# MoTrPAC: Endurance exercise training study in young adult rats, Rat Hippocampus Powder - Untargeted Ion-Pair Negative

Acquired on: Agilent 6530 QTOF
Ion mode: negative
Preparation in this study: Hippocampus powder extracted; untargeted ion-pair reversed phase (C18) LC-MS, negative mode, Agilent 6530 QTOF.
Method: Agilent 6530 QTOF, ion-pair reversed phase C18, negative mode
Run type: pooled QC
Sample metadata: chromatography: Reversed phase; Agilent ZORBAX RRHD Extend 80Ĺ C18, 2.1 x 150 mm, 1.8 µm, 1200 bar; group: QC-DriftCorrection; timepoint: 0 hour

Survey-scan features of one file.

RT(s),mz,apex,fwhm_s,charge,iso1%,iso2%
511,91.842,1.2e3,5,-,-,-
511,61.380,1.2e3,10,-,-,-
511,62.492,1.2e3,6,-,-,-
511,60.907,1.2e3,4,-,-,-
511,60.165,1.2e3,4,-,-,-
511,62.653,9.8e2,6,-,-,-
512,60.116,4.1e3,6,-,-,-
512,59.908,3.6e3,5,-,-,-
512,59.802,3.0e3,7,-,-,-
512,61.168,2.7e3,6,-,-,-
512,124.244,2.6e3,4,-,-,-
512,896.616,2.5e3,10,-,-,-
512,80.565,2.5e3,6,-,-,-
512,78.961,2.5e3,11,-,-,-
512,89.744,2.4e3,5,-,-,-
512,79.267,2.4e3,5,-,-,-
512,79.327,2.3e3,5,-,-,-
512,79.209,2.2e3,5,-,-,-
512,79.385,2.2e3,6,-,-,-
512,62.227,2.2e3,6,-,-,-
512,100.742,2.1e3,4,-,-,-
512,102.173,2.0e3,4,-,-,-
512,61.010,1.9e3,6,-,-,-
512,100.677,1.8e3,6,-,-,-
512,80.446,1.6e3,5,-,-,-
512,124.457,1.6e3,4,-,-,-
512,81.872,1.5e3,7,-,-,-
512,60.747,1.4e3,4,-,-,-
512,75.137,1.4e3,5,-,-,-
512,576.074,1.4e3,11,-,-,-
512,126.577,1.3e3,7,-,-,-
512,63.507,1.3e3,7,-,-,-
512,90.768,1.2e3,5,-,-,-
512,74.231,1.2e3,4,-,-,-
512,108.680,1.2e3,5,-,-,-
513,63.454,3.8e3,7,-,-,-
513,504.046,3.7e3,13,1,31,-
513,1059.657,3.4e3,8,-,-,-
513,61.115,3.0e3,7,-,-,-
513,368.038,2.9e3,14,-,-,-
513,61.617,2.5e3,7,-,-,-
513,62.281,2.4e3,6,-,-,-
513,62.174,2.0e3,9,-,-,-
513,61.856,1.8e3,7,-,-,-
513,507.020,1.7e3,14,-,-,-
513,91.886,1.7e3,5,-,-,-
513,93.767,1.5e3,6,-,-,-
513,61.538,1.5e3,7,-,-,-
513,64.260,1.5e3,8,-,-,-
513,749.039,1.4e3,12,-,-,-
513,63.402,1.3e3,6,-,-,-
513,93.862,1.2e3,6,-,-,-
513,75.219,1.2e3,5,-,-,-
513,61.656,1.2e3,5,-,-,-
513,102.043,1.2e3,4,-,-,-
513,609.127,1.0e3,7,-,-,-
514,63.293,2.4e3,9,-,-,-
514,62.334,2.3e3,7,-,-,-
514,886.123,2.0e3,9,-,-,-
514,64.584,1.7e3,8,-,-,-
514,1060.159,1.7e3,7,-,-,-
514,1077.182,1.6e3,14,-,-,-
514,81.990,1.6e3,5,-,-,-
514,81.812,1.6e3,7,-,-,-
514,809.059,1.5e3,13,-,-,-
514,102.106,1.5e3,6,-,-,-
514,127.429,1.4e3,7,-,-,-
514,83.249,1.3e3,6,-,-,-
514,889.641,1.2e3,5,-,-,-
514,65.722,1.2e3,6,-,-,-
514,63.561,1.1e3,6,-,-,-
514,62.973,1.1e3,7,-,-,-
514,128.714,1.1e3,7,-,-,-
514,125.941,1.0e3,7,-,-,-
514,52.928,1.0e3,8,-,-,-
515,731.076,4.7e3,13,-,-,-
515,1160.138,3.7e3,11,1,37,-
515,526.028,3.6e3,15,1,24,-
515,889.134,2.6e3,10,-,-,-
515,63.374,2.1e3,7,-,-,-
515,897.117,1.9e3,10,-,-,-
515,65.396,1.9e3,4,-,-,-
515,1082.138,1.7e3,11,-,-,-
515,942.110,1.6e3,11,2,67,-
515,54.575,1.3e3,8,-,-,-
515,53.003,1.3e3,9,-,-,-
515,83.125,1.3e3,7,-,-,-
515,52.854,1.2e3,7,-,-,-
515,1099.099,1.1e3,10,-,-,-
515,64.100,1.1e3,8,-,-,-
515,65.070,1.0e3,6,-,-,-
515,56.245,1.0e3,7,-,-,-
515,1033.997,1.0e3,8,-,-,-
515,54.652,1.0e3,9,-,-,-
515,558.065,9.9e2,10,-,-,-
515,1168.061,9.6e2,10,-,-,-
515,1092.632,9.6e2,11,-,-,-
516,813.073,4.4e3,14,-,-,-
516,429.062,3.9e3,12,-,-,-
516,1182.120,2.8e3,9,1,48,-
516,1092.131,2.0e3,5,-,-,-
516,822.062,1.7e3,8,-,-,-
516,453.016,1.6e3,16,-,-,-
516,443.985,1.2e3,10,-,-,-
516,926.331,1.1e3,7,-,-,-
516,751.034,1.0e3,4,-,-,-
516,472.084,9.8e2,10,-,-,-
517,606.085,3.9e3,14,1,26,-
517,1106.125,3.3e3,8,-,-,-
517,794.059,3.1e3,13,-,-,-
517,819.086,2.2e3,11,-,-,-
517,1118.083,1.8e3,8,-,-,-
517,815.024,1.5e3,16,-,-,-
517,586.048,1.5e3,9,-,-,-
517,1126.627,1.4e3,5,-,-,-
517,1198.094,1.2e3,6,-,-,-
517,59.016,1.0e3,5,-,-,-
517,950.091,1.0e3,5,-,-,-
517,548.017,9.6e2,6,-,-,-
518,513.036,4.0e3,9,-,-,-
518,1163.103,2.9e3,8,1,62,-
518,835.058,2.3e3,9,-,-,-
518,915.108,2.1e3,5,-,-,-
518,608.030,1.9e3,17,-,-,-
518,529.005,1.5e3,17,-,-,-
518,466.015,1.5e3,13,-,-,-
518,537.992,1.3e3,8,-,-,-
518,937.089,1.0e3,6,-,-,-
519,535.018,2.8e3,9,-,-,-
519,816.049,2.7e3,9,1,33,25
519,1185.094,2.3e3,9,1,58,-
519,1011.310,2.0e3,12,1,43,-
519,879.037,1.2e3,11,-,-,-
519,611.004,1.2e3,10,-,-,-
519,753.063,1.1e3,15,-,-,-
520,532.044,4.2e3,12,-,-,-
520,885.055,3.4e3,9,1,28,-
520,920.033,1.2e3,7,-,-,-
520,853.222,1.0e3,10,-,-,-
520,1055.012,9.7e2,6,-,-,-
521,516.011,3.8e3,11,-,-,-
521,557.282,2.0e3,7,-,-,-
521,600.988,1.5e3,16,-,-,-
521,986.006,1.0e3,8,-,-,-
522,970.034,1.4e3,9,-,-,-
523,731.090,1.4e3,9,-,-,-
524,59.015,1.2e3,16,-,-,-
524,685.965,1.1e3,14,-,-,-
525,306.077,1.6e3,10,-,-,-
525,550.988,1.1e3,15,-,-,-
526,506.156,2.3e3,4,-,-,-
528,517.286,3.4e3,6,1,28,-
528,1041.042,1.0e3,7,-,-,-
530,130.945,1.1e3,23,-,-,-
534,115.004,1.3e3,5,-,-,-
537,675.109,1.6e3,5,-,-,-
538,1024.152,1.8e3,6,-,-,-
538,328.047,1.7e3,6,-,-,-
539,1002.170,4.0e3,4,1,45,41
539,306.077,3.8e3,7,1,12,-
539,962.181,3.8e3,4,1,51,-
539,671.078,2.6e3,5,-,-,-
539,740.085,2.4e3,4,-,-,-
539,677.091,2.4e3,3,-,-,-
539,996.170,1.9e3,3,-,-,-
539,984.161,1.6e3,4,-,-,-
539,753.083,1.3e3,6,-,-,-
539,950.186,1.3e3,10,-,-,-
539,734.064,1.3e3,4,-,-,-
540,802.313,1.3e3,12,-,-,-
540,1090.754,1.3e3,10,2,79,-
540,733.050,1.1e3,11,-,-,-
540,871.174,1.1e3,11,-,-,-
541,712.072,2.5e3,9,1,74,-
541,731.103,1.3e3,13,-,-,-
541,948.176,9.4e2,8,-,-,-
542,917.722,1.5e3,5,2,68,-
542,928.213,1.2e3,9,2,71,-
543,261.073,3.2e3,8,-,-,-
543,844.359,2.6e3,10,1,41,24
544,275.089,2.1e3,7,-,-,-
544,652.171,1.3e3,9,-,-,-
544,1091.754,1.1e3,7,-,-,-
545,667.065,2.5e3,12,1,43,60
545,661.127,1.2e3,6,-,-,-
545,482.102,9.8e2,11,-,-,-
546,636.129,2.7e3,10,1,40,-
546,561.313,2.6e3,6,-,-,-
546,773.197,1.9e3,8,1,37,-
546,881.190,1.7e3,6,-,-,-
546,651.096,1.4e3,12,-,-,-
546,395.090,1.4e3,4,-,-,-
546,303.120,1.1e3,5,-,-,-
546,1029.218,1.0e3,5,-,-,-
547,657.109,1.9e3,14,-,-,-
547,1007.239,1.6e3,5,-,-,-
547,974.204,1.6e3,11,-,-,-
547,247.058,1.5e3,7,-,-,-
547,1166.274,1.1e3,7,1,74,46
547,895.204,9.5e2,8,-,-,-
549,485.102,3.6e3,6,-,-,-
549,397.036,1.2e3,6,-,-,-
550,1038.022,3.6e3,7,-,-,-
550,1097.254,1.5e3,6,-,-,-
551,117.020,3.5e3,8,-,-,-
551,279.010,1.8e3,5,-,-,-
551,860.134,1.8e3,5,-,-,-
551,1148.220,1.4e3,6,1,53,-
551,882.115,1.4e3,7,-,-,-
551,1170.202,1.2e3,8,1,53,-
553,866.142,3.1e3,8,1,48,-
553,304.061,2.5e3,7,-,-,-
553,769.086,1.2e3,8,-,-,-
554,1077.175,3.8e3,6,1,33,-
554,1076.153,3.7e3,5,-,-,-
554,676.063,3.3e3,5,-,-,-
554,1098.136,3.0e3,5,-,-,-
554,1054.171,2.7e3,5,-,-,-
554,1120.115,2.4e3,4,-,-,-
554,629.136,1.8e3,9,1,28,-
554,501.030,1.5e3,5,-,-,-
554,1099.157,1.5e3,7,-,-,-
554,78.960,1.2e3,5,-,-,-
554,958.135,1.2e3,5,-,-,-
554,881.086,1.2e3,6,-,-,-
554,747.103,1.1e3,5,-,-,-
555,887.100,3.6e3,5,-,-,-
555,645.333,3.2e3,8,1,47,-
555,768.126,2.6e3,7,-,-,-
555,909.080,2.0e3,5,1,41,-
555,443.047,1.9e3,6,-,-,-
555,761.041,1.6e3,6,-,-,-
555,210.028,1.3e3,7,-,-,-
555,1001.141,1.2e3,7,-,-,-
555,790.108,1.1e3,7,-,-,-
555,903.068,1.1e3,5,-,-,-
555,718.145,1.0e3,5,-,-,-
555,1136.086,9.7e2,5,-,-,-
555,865.314,9.5e2,4,-,-,-
556,1035.212,4.3e3,5,1,33,20
556,557.093,2.9e3,7,-,-,-
556,236.024,2.7e3,5,-,-,-
556,1101.157,1.9e3,5,1,41,-
556,648.309,1.7e3,6,-,-,-
557,868.140,3.3e3,5,1,38,-
557,931.133,2.0e3,4,-,-,-
557,717.124,1.8e3,5,-,-,-
557,322.044,1.5e3,6,-,-,-
557,1095.145,1.3e3,5,1,43,-
558,859.069,4.1e3,4,1,26,25
558,61.989,3.9e3,8,-,-,-
558,1048.123,3.3e3,4,-,-,-
558,1026.141,1.8e3,4,-,-,-
558,960.200,1.5e3,4,-,-,-
558,720.100,1.2e3,4,-,-,-
559,689.047,4.1e3,4,-,-,-
559,820.045,3.4e3,5,-,-,-
559,672.006,3.2e3,5,-,-,-
559,711.029,2.3e3,4,-,-,-
559,669.034,2.0e3,4,-,-,-
559,951.131,9.4e2,8,1,55,-
560,1197.049,2.2e3,6,-,-,-
560,912.112,1.6e3,11,1,50,-
560,663.015,1.0e3,4,-,-,-
560,603.003,9.5e2,8,-,-,-
561,133.014,3.1e3,4,-,-,-
561,1177.198,2.3e3,8,1,38,-
561,1191.034,1.2e3,8,-,-,-
561,644.029,1.2e3,9,-,-,-
562,1054.018,1.4e3,4,-,-,-
562,1003.076,9.6e2,4,-,-,-
563,778.046,2.0e3,7,-,-,-
563,982.085,1.4e3,5,-,-,-
563,664.974,1.3e3,7,-,-,-
563,726.033,1.1e3,11,-,-,-
564,819.072,3.8e3,7,1,35,-
564,643.118,1.7e3,8,1,40,-
565,994.116,2.3e3,8,1,36,-
566,535.037,4.1e3,8,1,28,-
566,1016.098,1.9e3,8,1,48,-
566,890.136,1.2e3,7,-,-,-
567,841.058,1.9e3,9,-,-,-
567,975.115,1.4e3,10,-,-,-
567,732.065,1.3e3,8,1,38,-
568,1022.110,4.6e3,14,1,53,-
568,931.158,2.5e3,5,1,36,18
568,953.127,1.6e3,16,1,61,-
568,1036.318,1.0e3,7,-,-,-
569,521.106,2.8e3,12,-,-,-
569,782.141,2.6e3,10,1,33,-
569,499.130,2.1e3,6,-,-,-
569,742.113,1.9e3,7,1,39,-
569,284.090,1.5e3,4,-,-,-
569,1038.081,1.5e3,11,1,35,-
569,602.039,1.1e3,8,-,-,-
569,546.106,1.1e3,10,-,-,-
569,582.052,9.6e2,18,-,-,-
570,302.100,3.6e3,8,-,-,-
570,387.043,2.2e3,15,1,32,-
570,580.057,2.0e3,11,-,-,-
570,1195.147,1.2e3,5,1,66,-
571,1044.095,1.4e3,12,1,39,-
571,491.028,1.2e3,7,-,-,-
571,740.116,1.2e3,9,-,-,-
571,405.008,9.4e2,11,-,-,-
572,415.035,4.0e3,8,-,-,-
572,1000.110,3.8e3,5,-,-,-
572,686.123,3.5e3,8,1,31,-
572,1004.117,3.0e3,7,1,53,-
572,1026.096,1.9e3,5,-,-,-
572,688.060,1.7e3,5,-,-,-
572,937.146,1.4e3,5,1,43,-
572,409.022,1.3e3,7,-,-,-
572,907.073,1.2e3,6,-,-,-
572,976.118,1.2e3,7,-,-,-
572,505.060,1.2e3,8,-,-,-
572,1126.087,1.1e3,6,-,-,-
572,88.041,1.1e3,9,-,-,-
573,1028.106,3.6e3,6,1,43,-
573,612.066,2.1e3,7,1,32,-
573,543.087,1.8e3,6,1,33,-
573,130.051,1.8e3,9,-,-,-
573,710.040,1.7e3,6,-,-,-
573,759.114,1.5e3,7,1,43,-
573,273.966,1.2e3,6,-,-,-
573,1177.156,1.1e3,6,-,-,-
573,610.059,1.1e3,8,-,-,-
573,998.099,1.0e3,7,-,-,-
574,831.076,1.1e3,8,-,-,-
575,649.365,3.0e3,6,1,26,-
575,456.049,2.7e3,6,-,-,-
575,653.078,1.9e3,4,-,-,-
575,397.088,1.2e3,4,-,-,-
576,478.030,1.5e3,6,-,-,-
576,675.062,1.4e3,7,-,-,-
576,415.097,1.2e3,8,-,-,-
576,1193.124,1.1e3,7,-,-,-
577,777.077,4.2e3,8,1,37,-
577,1147.145,2.1e3,5,1,49,-
577,974.107,1.8e3,5,-,-,-
577,799.061,1.5e3,4,-,-,-
577,996.086,1.4e3,5,-,-,-
577,927.109,1.2e3,8,1,70,-
577,659.112,1.0e3,7,1,48,-
577,990.074,9.8e2,6,1,63,-
578,733.386,4.5e3,7,1,43,16
578,665.022,3.7e3,6,-,-,-
578,736.361,2.4e3,6,1,55,-
578,1169.129,2.2e3,6,-,-,-
578,497.101,2.1e3,7,1,49,-
578,682.127,1.9e3,11,-,-,-
578,392.114,1.5e3,5,-,-,-
578,905.127,1.3e3,8,1,62,38
578,961.084,1.3e3,7,-,-,-
578,1170.210,1.1e3,8,-,-,-
578,862.052,1.0e3,4,-,-,-
578,900.033,1.0e3,4,-,-,-
579,525.020,4.5e3,8,1,20,-
579,810.050,3.5e3,5,1,45,15
579,834.087,3.3e3,5,1,29,-
579,1183.080,2.8e3,5,1,29,-
579,856.069,2.6e3,6,1,40,-
579,1106.070,1.7e3,6,1,48,-
579,832.035,1.4e3,7,-,-,-
579,1177.074,1.3e3,6,-,-,-
579,1155.088,1.2e3,5,-,-,-
579,576.073,9.8e2,6,-,-,-
580,382.100,3.5e3,6,-,-,-
580,1084.090,2.5e3,5,1,41,-
580,662.048,1.8e3,6,-,-,-
580,1067.033,1.4e3,6,-,-,-
580,963.151,1.2e3,6,-,-,-
581,687.050,3.5e3,8,1,29,-
581,1045.052,3.2e3,6,1,49,-
581,135.030,3.1e3,5,-,-,-
581,718.040,2.9e3,5,-,-,-
581,672.020,2.0e3,6,-,-,-
581,1108.090,1.9e3,6,1,42,-
581,1130.073,1.5e3,7,1,46,-
581,968.048,1.3e3,7,-,-,-
581,1039.037,1.3e3,6,-,-,-
581,1062.035,1.1e3,9,-,-,-
581,709.033,1.0e3,8,-,-,-
581,939.111,1.0e3,7,-,-,-
582,907.023,4.4e3,6,1,28,14
582,962.067,4.4e3,5,1,33,-
582,1033.987,2.1e3,12,-,-,-
582,929.006,1.9e3,6,1,39,-
582,1006.033,1.5e3,6,-,-,-
582,716.110,1.3e3,9,-,-,-
582,801.080,1.1e3,5,-,-,-
582,823.057,9.9e2,5,-,-,-
583,846.020,4.1e3,6,1,23,-
583,868.002,3.8e3,5,1,21,-
583,678.098,3.1e3,6,1,21,-
583,146.967,2.4e3,4,-,-,-
583,115.004,1.7e3,5,-,-,-
583,984.386,1.2e3,4,1,36,-
583,889.983,1.2e3,5,-,-,-
583,424.976,1.1e3,7,-,-,-
